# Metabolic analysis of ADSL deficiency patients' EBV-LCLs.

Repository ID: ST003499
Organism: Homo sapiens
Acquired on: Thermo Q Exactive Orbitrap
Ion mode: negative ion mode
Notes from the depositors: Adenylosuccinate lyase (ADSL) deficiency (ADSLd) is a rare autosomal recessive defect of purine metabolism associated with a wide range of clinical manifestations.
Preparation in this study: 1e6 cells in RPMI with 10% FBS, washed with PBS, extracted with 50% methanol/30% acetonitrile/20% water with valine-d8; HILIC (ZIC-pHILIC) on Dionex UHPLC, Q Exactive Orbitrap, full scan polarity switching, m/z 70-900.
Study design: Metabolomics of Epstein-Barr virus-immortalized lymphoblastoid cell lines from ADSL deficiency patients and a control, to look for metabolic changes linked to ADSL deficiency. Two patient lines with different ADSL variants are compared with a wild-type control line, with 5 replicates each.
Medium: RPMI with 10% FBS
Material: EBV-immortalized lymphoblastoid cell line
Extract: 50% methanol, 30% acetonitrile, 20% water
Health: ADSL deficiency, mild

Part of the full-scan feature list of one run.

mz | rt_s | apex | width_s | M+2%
99.009 | 1142 | 5.2e4 | 5 | -
73.030 | 1144 | 3.7e5 | 9 | -
312.915 | 1144 | 1.4e5 | 89 | -
361.865 | 1144 | 5.7e4 | 11 | -
180.958 | 1145 | 8.2e4 | 152 | -
114.938 | 1146 | 7.7e4 | 28 | -
115.004 | 1146 | 5.4e4 | 27 | -
344.878 | 1147 | 1.1e5 | 66 | -
264.908 | 1147 | 6.4e4 | 80 | -
99.009 | 1147 | 4.9e4 | 5 | -
96.960 | 1149 | 9.0e4 | 180 | -
123.946 | 1150 | 9.1e4 | 5 | -
500.815 | 1150 | 8.0e4 | 98 | -
129.092 | 1151 | 4.7e5 | 18 | -
125.900 | 1153 | 1.1e5 | 37 | -
91.040 | 1154 | 3.3e5 | 29 | -
102.056 | 1155 | 5.5e5 | 13 | -
129.092 | 1156 | 5.1e5 | 9 | -
99.009 | 1156 | 5.7e4 | 18 | -
115.004 | 1156 | 5.6e4 | 17 | -
123.902 | 1158 | 3.0e5 | 27 | -
266.929 | 1158 | 5.9e4 | 153 | -
120.972 | 1160 | 2.5e5 | 83 | -
291.896 | 1160 | 1.2e5 | 80 | -
196.936 | 1160 | 1.0e5 | 158 | -
73.030 | 1161 | 3.7e5 | 13 | -
364.874 | 1161 | 8.8e4 | 33 | -
246.930 | 1161 | 7.2e4 | 189 | -
102.056 | 1164 | 5.8e5 | 11 | -
85.030 | 1164 | 2.6e5 | 41 | -
219.164 | 1164 | 7.9e4 | 71 | -
73.030 | 1165 | 3.6e5 | 18 | -
80.012 | 1165 | 3.5e5 | 8 | -
114.938 | 1168 | 8.4e4 | 5 | -
115.040 | 1169 | 4.0e5 | 9 | -
123.946 | 1170 | 1.9e5 | 5 | -
129.092 | 1173 | 4.6e5 | 6 | -
80.012 | 1173 | 3.1e5 | 6 | -
87.009 | 1175 | 2.5e5 | 29 | -
219.186 | 1175 | 8.1e4 | 37 | -
115.004 | 1175 | 5.1e4 | 9 | -
102.056 | 1177 | 5.3e5 | 15 | -
146.966 | 1178 | 3.5e5 | 82 | -
195.906 | 1178 | 2.9e5 | 6 | -
192.911 | 1178 | 1.0e5 | 5 | -
196.903 | 1178 | 8.0e4 | 6 | -
272.884 | 1178 | 7.8e4 | 5 | -
118.927 | 1178 | 6.1e4 | 4 | -
116.935 | 1179 | 6.6e4 | 159 | -
80.012 | 1182 | 3.1e5 | 85 | -
99.009 | 1182 | 5.6e4 | 14 | -
129.092 | 1184 | 4.6e5 | 5 | -
115.040 | 1184 | 4.1e5 | 17 | -
73.030 | 1184 | 3.5e5 | 10 | -
125.900 | 1184 | 1.0e5 | 20 | -
142.051 | 1187 | 1.6e5 | 56 | -
123.946 | 1187 | 1.2e5 | 5 | -
114.938 | 1187 | 8.2e4 | 6 | -
115.004 | 1188 | 5.5e4 | 20 | -
115.040 | 1190 | 3.7e5 | 5 | -
84.009 | 1192 | 6.6e5 | 11 | -
73.030 | 1193 | 3.5e5 | 10 | -
80.917 | 1193 | 2.3e5 | 11 | -
222.915 | 1195 | 3.1e5 | 226 | -
394.851 | 1195 | 1.7e5 | 321 | -
288.887 | 1195 | 8.6e4 | 161 | -
129.092 | 1196 | 4.8e5 | 10 | -
255.901 | 1198 | 7.2e4 | 84 | -
156.943 | 1202 | 6.4e5 | 63 | -
84.009 | 1204 | 6.6e5 | 9 | -
115.040 | 1204 | 3.9e5 | 13 | -
123.946 | 1204 | 2.7e5 | 5 | -
117.929 | 1204 | 2.3e5 | 17 | -
125.900 | 1204 | 8.4e4 | 28 | -
134.895 | 1204 | 5.4e4 | 9 | -
118.927 | 1204 | 5.1e4 | 31 | -
73.030 | 1205 | 3.7e5 | 13 | -
122.994 | 1205 | 5.5e4 | 29 | -
308.883 | 1206 | 5.2e4 | 61 | -
115.040 | 1207 | 3.9e5 | 5 | -
114.938 | 1209 | 8.1e4 | 22 | -
98.025 | 1210 | 3.0e5 | 43 | -
99.926 | 1210 | 2.2e5 | 6 | -
144.916 | 1210 | 5.3e4 | 19 | -
134.961 | 1211 | 2.6e5 | 168 | -
172.970 | 1215 | 1.2e5 | 150 | -
84.009 | 1216 | 6.7e5 | 18 | -
129.092 | 1216 | 4.6e5 | 17 | -
142.051 | 1216 | 1.7e5 | 251 | -
102.056 | 1218 | 6.0e5 | 33 | -
73.030 | 1219 | 3.6e5 | 15 | -
94.964 | 1220 | 7.4e4 | 158 | -
219.164 | 1220 | 7.2e4 | 56 | -
256.891 | 1223 | 5.9e4 | 108 | -
164.939 | 1223 | 5.6e4 | 83 | -
120.972 | 1224 | 3.2e5 | 111 | -
99.009 | 1224 | 7.1e4 | 71 | -
129.092 | 1225 | 4.7e5 | 11 | -
114.952 | 1225 | 6.6e4 | 128 | -
91.040 | 1227 | 3.2e5 | 72 | -
